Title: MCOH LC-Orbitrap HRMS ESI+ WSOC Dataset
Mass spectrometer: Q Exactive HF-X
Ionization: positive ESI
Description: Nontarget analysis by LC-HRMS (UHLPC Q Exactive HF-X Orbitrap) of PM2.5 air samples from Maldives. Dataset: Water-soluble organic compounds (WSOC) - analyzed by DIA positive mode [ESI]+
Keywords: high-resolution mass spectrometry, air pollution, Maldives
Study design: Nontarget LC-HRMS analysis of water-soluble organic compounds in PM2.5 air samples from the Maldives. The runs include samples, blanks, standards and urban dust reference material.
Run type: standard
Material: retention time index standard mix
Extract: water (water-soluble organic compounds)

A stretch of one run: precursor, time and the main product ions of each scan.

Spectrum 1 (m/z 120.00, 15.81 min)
mz:50.015; I:107
mz:51.023; I:113
mz:53.003; I:88
mz:53.039; I:162
mz:55.018; I:59
mz:55.055; I:296
mz:56.050; I:68
mz:58.029; I:221
mz:58.065; I:1000
mz:59.049; I:594
mz:59.061; I:203
mz:59.073; I:718
mz:60.045; I:250
mz:62.929; I:245
mz:62.982; I:61
mz:64.927; I:125
mz:65.039; I:178
mz:67.054; I:220
mz:68.050; I:61
mz:69.034; I:106
mz:69.070; I:171
mz:70.065; I:59
mz:79.059; I:204
mz:81.077; I:129
mz:91.059; I:343
mz:93.074; I:68
mz:95.053; I:187
mz:95.065; I:122
mz:96.049; I:62
mz:98.988; I:604
mz:100.079; I:428
mz:105.046; I:137
mz:105.071; I:100
mz:112.099; I:56
mz:113.107; I:57
mz:118.086; I:531

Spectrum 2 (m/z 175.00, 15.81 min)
mz:51.023; I:235
mz:53.039; I:203
mz:55.055; I:451
mz:57.070; I:641
mz:58.065; I:304
mz:59.061; I:352
mz:62.929; I:1000
mz:64.927; I:484
mz:65.039; I:440
mz:67.054; I:314
mz:69.070; I:414
mz:71.049; I:164
mz:72.044; I:229
mz:74.060; I:271
mz:79.059; I:298
mz:81.077; I:394
mz:83.093; I:366
mz:88.082; I:804
mz:91.059; I:581
mz:93.074; I:265
mz:95.053; I:292
mz:95.090; I:338
mz:102.094; I:369
mz:105.035; I:323
mz:105.071; I:298
mz:107.087; I:220
mz:109.101; I:157
mz:115.054; I:190
mz:118.086; I:556
mz:119.049; I:248
mz:119.086; I:183
mz:135.044; I:254
mz:136.022; I:227
mz:138.993; I:941
mz:140.991; I:386
mz:172.170; I:533

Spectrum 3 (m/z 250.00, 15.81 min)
mz:53.039; I:158
mz:55.055; I:298
mz:57.070; I:255
mz:59.061; I:250
mz:65.039; I:223
mz:67.054; I:284
mz:69.070; I:224
mz:71.049; I:101
mz:71.086; I:135
mz:77.041; I:101
mz:79.059; I:254
mz:81.077; I:363
mz:83.093; I:228
mz:88.082; I:203
mz:91.059; I:429
mz:93.074; I:162
mz:95.053; I:150
mz:95.090; I:437
mz:97.104; I:141
mz:105.046; I:98
mz:105.071; I:133
mz:106.087; I:161
mz:107.087; I:145
mz:109.101; I:282
mz:115.054; I:174
mz:119.086; I:112
mz:121.101; I:168
mz:123.117; I:141
mz:128.062; I:114
mz:135.117; I:138
mz:179.994; I:142
mz:203.143; I:131
mz:219.174; I:385
mz:228.232; I:481
mz:246.243; I:1000
mz:247.246; I:153

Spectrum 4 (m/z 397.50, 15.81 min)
mz:55.055; I:50
mz:56.050; I:25
mz:57.070; I:39
mz:59.061; I:1000
mz:60.064; I:22
mz:62.982; I:22
mz:67.054; I:44
mz:69.070; I:50
mz:71.086; I:27
mz:79.059; I:63
mz:81.077; I:41
mz:91.059; I:99
mz:93.074; I:24
mz:95.090; I:34
mz:96.085; I:41
mz:98.988; I:31
mz:105.071; I:40
mz:107.087; I:25
mz:109.101; I:27
mz:114.091; I:77
mz:117.070; I:22
mz:119.086; I:358
mz:120.089; I:36
mz:128.953; I:50
mz:135.080; I:22
mz:176.025; I:26
mz:322.249; I:38
mz:333.104; I:194
mz:334.107; I:35
mz:334.295; I:54
mz:337.235; I:23
mz:340.259; I:31

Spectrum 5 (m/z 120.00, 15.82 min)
mz:50.015; I:103
mz:51.023; I:92
mz:53.003; I:84
mz:53.039; I:164
mz:55.018; I:57
mz:55.055; I:280
mz:56.050; I:83
mz:58.029; I:254
mz:58.065; I:1000
mz:59.049; I:571
mz:59.061; I:222
mz:59.073; I:757
mz:60.045; I:268
mz:62.929; I:265
mz:62.982; I:60
mz:64.927; I:123
mz:65.039; I:167
mz:67.054; I:208
mz:68.050; I:55
mz:69.034; I:110
mz:69.070; I:171
mz:70.065; I:66
mz:79.059; I:214
mz:81.077; I:143
mz:91.059; I:310
mz:93.074; I:68
mz:95.053; I:199
mz:95.065; I:104
mz:96.049; I:69
mz:98.988; I:629
mz:100.079; I:484
mz:105.035; I:56
mz:105.046; I:149
mz:105.071; I:112
mz:113.107; I:53
mz:118.086; I:551

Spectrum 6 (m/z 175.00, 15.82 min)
mz:51.023; I:227
mz:53.039; I:199
mz:55.055; I:439
mz:57.070; I:555
mz:58.065; I:273
mz:59.061; I:323
mz:62.929; I:810
mz:64.927; I:396
mz:65.039; I:427
mz:67.054; I:278
mz:69.070; I:377
mz:72.044; I:220
mz:73.076; I:152
mz:74.060; I:194
mz:79.059; I:269
mz:81.077; I:370
mz:83.093; I:358
mz:88.082; I:595
mz:91.059; I:505
mz:93.074; I:245
mz:95.053; I:294
mz:95.090; I:285
mz:102.094; I:331
mz:105.035; I:239
mz:105.046; I:151
mz:105.071; I:283
mz:107.087; I:216
mz:115.054; I:164
mz:118.086; I:543
mz:119.049; I:249
mz:119.086; I:182
mz:135.044; I:232
mz:136.022; I:203
mz:138.993; I:1000
mz:140.991; I:456
mz:172.170; I:415

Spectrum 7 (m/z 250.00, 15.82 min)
mz:53.039; I:164
mz:55.055; I:318
mz:57.070; I:251
mz:59.061; I:245
mz:65.039; I:225
mz:67.054; I:308
mz:69.070; I:269
mz:71.049; I:117
mz:71.086; I:167
mz:77.041; I:109
mz:79.059; I:263
mz:81.077; I:385
mz:83.093; I:212
mz:88.082; I:203
mz:91.059; I:446
mz:93.074; I:168
mz:95.053; I:188
mz:95.090; I:451
mz:97.105; I:146
mz:105.046; I:108
mz:105.071; I:145
mz:106.087; I:146
mz:107.087; I:156
mz:109.101; I:283
mz:115.054; I:178
mz:121.101; I:188
mz:123.117; I:137
mz:128.062; I:123
mz:133.101; I:111
mz:135.117; I:135
mz:179.994; I:167
mz:203.143; I:159
mz:219.174; I:410
mz:228.232; I:422
mz:246.243; I:1000
mz:247.246; I:155

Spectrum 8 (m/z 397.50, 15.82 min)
mz:55.055; I:55
mz:56.050; I:27
mz:57.070; I:37
mz:59.061; I:1000
mz:60.064; I:22
mz:62.982; I:22
mz:67.054; I:50
mz:69.070; I:60
mz:71.086; I:25
mz:79.059; I:61
mz:81.077; I:44
mz:89.066; I:20
mz:91.059; I:107
mz:93.074; I:26
mz:95.090; I:31
mz:96.085; I:45
mz:98.988; I:25
mz:105.071; I:40
mz:107.087; I:25
mz:109.101; I:23
mz:114.091; I:84
mz:119.086; I:321
mz:120.089; I:33
mz:128.953; I:52
mz:135.080; I:20
mz:176.024; I:27
mz:322.249; I:31
mz:333.104; I:159
mz:334.106; I:35
mz:334.295; I:53
mz:340.260; I:29

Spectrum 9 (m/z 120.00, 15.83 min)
mz:50.016; I:110
mz:51.023; I:110
mz:53.003; I:89
mz:53.039; I:177
mz:55.055; I:277
mz:56.050; I:72
mz:58.029; I:225
mz:58.065; I:1000
mz:59.049; I:626
mz:59.061; I:209
mz:59.073; I:745
mz:60.045; I:279
mz:62.929; I:235
mz:64.927; I:116
mz:65.039; I:175
mz:67.054; I:228
mz:68.050; I:66
mz:69.034; I:108
mz:69.070; I:169
mz:70.065; I:66
mz:79.059; I:215
mz:81.077; I:146
mz:91.059; I:339
mz:93.074; I:74
mz:95.053; I:177
mz:95.065; I:123
mz:96.049; I:60
mz:98.988; I:640
mz:100.079; I:450
mz:105.035; I:59
mz:105.046; I:149
mz:105.071; I:130
mz:113.107; I:59
mz:114.091; I:62
mz:115.054; I:60
mz:118.086; I:565

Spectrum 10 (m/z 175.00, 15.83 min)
mz:51.023; I:237
mz:53.039; I:208
mz:55.055; I:429
mz:57.070; I:508
mz:58.065; I:258
mz:59.061; I:355
mz:62.929; I:771
mz:64.927; I:340
mz:65.039; I:416
mz:67.054; I:271
mz:69.070; I:330
mz:72.044; I:249
mz:74.060; I:172
mz:79.059; I:319
mz:81.077; I:407
mz:83.093; I:387
mz:88.082; I:531
mz:91.059; I:584
mz:93.074; I:265
mz:95.053; I:299
mz:95.090; I:325
mz:102.094; I:293
mz:105.035; I:259
mz:105.046; I:177
mz:105.071; I:293
mz:107.087; I:247
mz:109.101; I:173
mz:115.054; I:214
mz:118.086; I:581
mz:119.049; I:242
mz:119.086; I:219
mz:135.044; I:250
mz:136.022; I:242
mz:138.993; I:1000
mz:140.991; I:456
mz:172.170; I:385

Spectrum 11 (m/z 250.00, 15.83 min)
mz:53.039; I:188
mz:55.055; I:356
mz:57.070; I:311
mz:59.061; I:331
mz:65.039; I:280
mz:67.054; I:371
mz:69.070; I:308
mz:71.049; I:145
mz:71.086; I:197
mz:77.041; I:144
mz:79.059; I:312
mz:81.077; I:419
mz:83.093; I:251
mz:88.082; I:205
mz:91.059; I:592
mz:93.074; I:214
mz:95.053; I:226
mz:95.090; I:543
mz:97.105; I:168
mz:105.046; I:149
mz:105.071; I:179
mz:106.088; I:139
mz:107.087; I:197
mz:109.101; I:344
mz:115.054; I:223
mz:119.086; I:147
mz:121.101; I:235
mz:123.117; I:174
mz:128.062; I:165
mz:135.117; I:155
mz:179.994; I:196
mz:203.143; I:156
mz:219.174; I:490
mz:228.232; I:426
mz:246.243; I:1000
mz:247.246; I:151

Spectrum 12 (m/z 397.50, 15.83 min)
mz:55.055; I:64
mz:56.050; I:28
mz:57.070; I:43
mz:59.061; I:1000
mz:60.064; I:23
mz:62.982; I:31
mz:67.054; I:51
mz:69.070; I:71
mz:71.086; I:30
mz:79.059; I:70
mz:81.077; I:51
mz:89.066; I:26
mz:91.059; I:111
mz:93.074; I:30
mz:95.053; I:22
mz:95.090; I:40
mz:96.085; I:53
mz:98.988; I:35
mz:105.071; I:49
mz:107.087; I:27
mz:109.101; I:32
mz:114.091; I:103
mz:117.070; I:23
mz:119.086; I:353
mz:120.089; I:38
mz:121.101; I:23
mz:123.117; I:22
mz:128.954; I:59
mz:135.117; I:25
mz:176.025; I:31
mz:322.249; I:41
mz:333.104; I:182
mz:334.106; I:37
mz:334.295; I:66
mz:337.235; I:21
mz:340.259; I:40
